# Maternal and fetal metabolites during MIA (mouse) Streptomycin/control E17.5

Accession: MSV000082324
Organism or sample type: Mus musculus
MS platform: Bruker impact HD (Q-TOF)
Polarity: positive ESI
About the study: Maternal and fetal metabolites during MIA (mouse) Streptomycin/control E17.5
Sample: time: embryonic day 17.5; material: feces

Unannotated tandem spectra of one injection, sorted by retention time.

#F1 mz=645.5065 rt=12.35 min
645.5057 100
643.4835 46
643.4263 11
642.5286 6
642.4705 11
628.4836 8
523.2456 6
347.2533 7
334.2320 6
254.9513 9

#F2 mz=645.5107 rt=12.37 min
645.5061 100
643.4915 26
642.4932 6
628.4897 3
509.4499 9
421.2657 3
337.2345 9
256.9553 3
254.9437 4
233.9367 3

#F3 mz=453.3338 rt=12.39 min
453.3358 100
451.3390 15
323.1950 10
314.2216 10
280.2661 10
187.0147 23
183.0368 17
167.0482 12
151.1091 10
98.9836 9

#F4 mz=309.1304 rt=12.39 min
309.1325 100
307.2733 11
277.1449 9
268.0201 10
254.0068 9
162.1358 9
143.0089 11
139.9852 8
114.0562 11
95.0894 17

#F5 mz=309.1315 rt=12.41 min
309.1331 100
293.1691 9
288.9007 9
264.1283 10
260.8892 5
214.9824 11
214.8701 8
208.1027 14
173.0059 13
95.0873 11

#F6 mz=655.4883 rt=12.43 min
655.4924 100
653.4493 10
652.4741 5
510.4694 4
375.2483 6
355.2663 5
226.8682 6
147.1169 4
133.1043 4
119.0887 8

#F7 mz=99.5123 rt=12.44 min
98.0036 19
97.0100 64
96.9930 49
89.0034 100
88.0049 67
83.0866 75

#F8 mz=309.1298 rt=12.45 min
309.1314 100
276.2232 11
270.2798 13
213.9455 10
180.0636 10
147.0849 13
107.0903 11
97.1024 14
84.0918 11
81.0658 11

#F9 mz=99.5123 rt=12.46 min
97.9961 18
97.0100 100
96.8958 23
94.9930 14
88.0049 65

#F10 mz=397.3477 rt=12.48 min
397.3454 100
395.3496 28
395.2717 10
366.7154 10
331.1929 8
272.2450 9
267.2089 8
155.0140 9
109.0625 13
97.0962 8

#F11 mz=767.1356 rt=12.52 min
767.1350 100
765.5467 11
764.5126 6
763.5177 9
729.1367 9
507.0871 6
420.0000 6
400.9827 6
299.0603 7
223.0681 10

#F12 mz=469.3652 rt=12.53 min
469.3639 100
467.5296 7
467.5075 6
466.5325 25
466.4927 9
449.7349 3
217.1391 4
216.1370 30
201.1121 16
172.0734 5

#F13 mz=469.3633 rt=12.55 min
469.3669 100
467.5394 12
467.5072 7
466.5342 45
466.4798 9
247.1340 8
245.2803 5
216.1379 43
201.1157 21
186.0950 5

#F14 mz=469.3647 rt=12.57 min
469.3655 100
467.5383 30
467.5011 11
466.5339 48
247.1331 13
216.1381 30
207.1000 12
201.1125 22
173.0822 7
145.0898 7

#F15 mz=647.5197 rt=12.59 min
647.5197 100
645.5157 16
644.4840 12
631.4813 3
630.4848 3
613.4884 5
509.4566 5
365.2757 6
254.9603 3
115.9635 6

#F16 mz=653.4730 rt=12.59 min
653.4753 100
651.4974 6
650.5500 9
650.4847 11
615.4826 3
609.5033 3
509.4551 4
429.3996 3
317.2050 6
81.0714 3

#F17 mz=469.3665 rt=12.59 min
469.3632 100
467.5351 67
466.5337 90
244.2594 12
232.1375 19
216.1352 44
207.1009 35
201.1104 19
172.0790 11
165.0908 15

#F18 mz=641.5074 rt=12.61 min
641.5025 96
627.4295 28
626.4247 42
623.5062 39
399.2809 33
330.2632 30
294.2411 100
266.2495 43
237.2196 35
145.0581 33

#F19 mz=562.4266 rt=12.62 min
562.4220 100
559.3746 16
542.4970 17
378.2056 11
364.1875 12
309.1324 9
308.1269 21
295.1179 10
294.1132 16
282.2811 8

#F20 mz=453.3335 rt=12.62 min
453.3332 100
451.2364 5
353.3076 5
241.2396 5
205.0356 6
197.0970 4
188.0394 8
187.0764 4
187.0364 67
141.0889 4

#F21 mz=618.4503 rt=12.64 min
618.4553 68
616.5844 13
616.4706 100
615.5775 26
615.4880 9
615.4517 11
601.4452 40
600.4419 69
585.4143 15
321.1298 9

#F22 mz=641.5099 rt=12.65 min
641.5012 67
623.5078 30
537.4726 20
399.2886 38
312.2530 27
308.2610 29
294.2417 100
237.2219 80
145.0595 44
106.0484 28

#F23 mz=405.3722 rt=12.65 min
405.3727 100
403.3510 10
178.0901 2
177.0924 1
137.0580 1
136.0537 1
111.0426 4
90.0650 1
86.1029 1
85.1017 1

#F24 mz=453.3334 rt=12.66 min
453.3317 100
451.4135 3
449.2826 3
440.8510 3
413.2383 3
240.2398 3
205.0466 5
187.0355 90
126.0891 3
123.1152 5

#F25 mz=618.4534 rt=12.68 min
618.4554 78
616.4716 93
615.5787 30
615.4699 13
601.4445 33
600.4444 100
585.4227 20
334.1418 13
321.1353 12
149.0976 16

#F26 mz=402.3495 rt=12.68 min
402.3488 100
400.3278 6
400.1460 5
177.0882 21
163.0702 10
138.0678 8
137.0591 28
137.0417 4
136.0509 12
111.0414 7

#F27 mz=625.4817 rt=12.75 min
625.4826 100
623.4702 6
623.0339 4
622.5435 3
622.0270 21
524.5078 5
457.3245 5
355.2636 5
337.2783 5
193.1049 3

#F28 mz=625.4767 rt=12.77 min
625.4823 100
623.4816 5
623.4521 7
623.0330 9
622.4836 8
622.4423 13
622.0305 33
457.3282 6
343.2265 6
319.2253 5

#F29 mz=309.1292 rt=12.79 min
309.1300 100
307.3039 8
307.2601 8
307.0367 10
269.2871 10
253.0703 14
214.1604 10
152.1140 11
149.0354 7
137.0450 9

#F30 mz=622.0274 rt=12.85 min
622.0294 100
620.4764 14
620.3616 27
619.4973 17
619.4367 10
619.3622 42
618.4471 13
600.4196 9
524.5117 11
217.1417 8

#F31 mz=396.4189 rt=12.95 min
396.4189 100
385.1394 3
371.1235 5
368.2798 3
356.2400 4
243.2260 7
215.2192 4
214.2132 4
198.0448 4
177.1650 4

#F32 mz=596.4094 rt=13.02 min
596.4070 98
594.6024 21
593.6027 34
513.3229 19
512.3174 40
348.1579 19
327.3363 27
323.1536 23
310.3112 69
204.1017 100

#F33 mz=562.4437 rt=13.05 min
562.4438 100
559.3804 18
549.4107 12
548.4100 28
327.3353 12
310.3100 85
309.3277 16
299.3065 29
282.2784 93
281.2907 14

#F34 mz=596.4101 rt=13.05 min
596.4102 100
594.5939 11
593.5979 28
512.3245 15
378.2015 12
327.3326 11
323.1516 23
310.3114 45
309.3263 10
204.1013 60

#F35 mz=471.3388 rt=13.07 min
471.3391 100
469.3337 3
464.9325 3
412.3756 3
411.3138 5
401.2134 3
145.0457 2
119.0095 3
104.9931 11
95.0866 4

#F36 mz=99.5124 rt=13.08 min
99.5123 41
97.0092 100
96.4181 11
78.9919 9

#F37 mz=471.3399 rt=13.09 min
471.3362 100
469.3626 6
468.5433 6
411.3200 10
407.0648 2
393.9096 2
281.0180 3
276.1389 2
119.0064 4
104.9935 7

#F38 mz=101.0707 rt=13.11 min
101.0708 100
98.0077 17

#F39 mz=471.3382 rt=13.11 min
471.3373 100
469.3633 4
469.3332 5
468.5251 4
468.4392 3
411.3098 4
318.2847 3
284.2856 3
205.0787 3
104.9911 13

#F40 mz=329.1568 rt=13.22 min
329.1550 100
327.1946 12
281.9326 14
264.8991 14
263.8850 21
262.9002 21
258.8946 13
218.8886 19
189.0885 13
141.0164 19

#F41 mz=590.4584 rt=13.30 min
590.4571 100
588.5538 18
587.5540 50
574.4263 12
420.2513 8
392.2213 9
378.2057 10
308.1276 33
295.1174 15
294.1116 17

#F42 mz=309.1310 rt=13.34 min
309.1310 100
307.2660 7
307.1575 9
270.2418 18
265.8833 14
245.2320 9
225.0731 8
151.1471 11
82.9904 9
79.0145 12

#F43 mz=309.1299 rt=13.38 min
309.1275 100
307.2702 8
307.2340 8
270.2784 12
224.0963 9
223.1734 8
149.1331 7
115.9658 8
95.0866 9
81.0750 10

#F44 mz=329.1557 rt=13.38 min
329.1544 100
286.9049 9
281.9070 33
265.9037 12
239.2209 11
222.8600 9
212.8760 12
197.0983 10
177.1586 11
130.0840 10

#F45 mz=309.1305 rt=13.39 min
309.1321 100
307.2584 8
286.6848 9
280.1765 10
272.0744 8
251.2351 8
249.2655 7
245.0928 8
161.0996 7
118.9646 9

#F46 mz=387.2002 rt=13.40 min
387.1984 100
385.2534 40
366.1251 7
353.1704 6
299.0573 7
279.1245 6
227.1413 6
181.0818 6
161.0780 7
140.0430 7

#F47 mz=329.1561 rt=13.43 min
329.1564 100
327.3049 10
327.1441 14
284.9041 15
283.9084 9
281.2470 13
263.2320 12
240.8778 12
141.0884 9
118.9656 9

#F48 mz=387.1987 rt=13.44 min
387.1979 100
385.3078 8
385.2631 50
369.2023 8
360.7560 7
348.3036 7
341.1854 11
268.8008 7
123.1150 8
95.0837 6

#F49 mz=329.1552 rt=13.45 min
329.1560 100
289.1036 12
286.3209 12
282.2847 15
265.0945 13
263.8909 21
262.8877 12
205.0278 10
139.1295 10
116.8821 13

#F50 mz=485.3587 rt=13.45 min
485.3549 100
483.3934 11
482.5390 10
248.0377 8
243.2140 11
219.1529 12
218.1518 32
197.0782 8
119.0075 24
104.9936 16

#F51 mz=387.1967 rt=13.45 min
387.1967 100
385.2576 51
385.1447 14
350.2236 17
341.1913 31
339.3466 10
301.0854 10
295.1878 11
249.2589 11
100.0697 11

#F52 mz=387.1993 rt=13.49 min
387.1958 100
385.3469 7
385.2703 43
371.1958 7
347.3126 8
341.1935 8
260.0458 7
214.0418 7
135.0778 6
110.1470 7

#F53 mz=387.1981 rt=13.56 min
387.1951 100
385.2928 11
385.2541 51
384.6614 12
339.3348 12
285.1285 9
251.1261 11
239.1672 7
216.9170 14
154.1269 7

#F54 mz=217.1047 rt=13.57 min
217.1050 100
176.9498 9
174.9579 28
154.0545 7
133.9265 19

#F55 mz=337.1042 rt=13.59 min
337.1026 100
335.2196 27
335.1206 15
321.1883 7
317.1332 7
293.2338 7
225.0964 7
177.1525 9
175.0227 10
119.0726 11

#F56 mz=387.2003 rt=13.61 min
387.1984 100
385.2604 49
385.1937 7
343.9822 4
343.7281 5
342.1941 4
341.1907 8
218.0195 8
182.1249 4
80.9488 7

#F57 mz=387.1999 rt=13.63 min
387.2005 100
385.2585 59
358.4107 5
341.1901 5
341.1702 5
340.3473 6
339.3401 5
295.1587 6
228.8825 5
181.0477 5

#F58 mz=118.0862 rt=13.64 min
118.0862 100
117.9781 6
117.9517 22
116.9713 11
116.9571 18

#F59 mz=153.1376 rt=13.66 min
153.1391 100
135.0508 8
125.0673 5
114.0640 6
112.0753 8
111.0616 6

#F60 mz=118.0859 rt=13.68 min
118.0850 100
100.1115 5
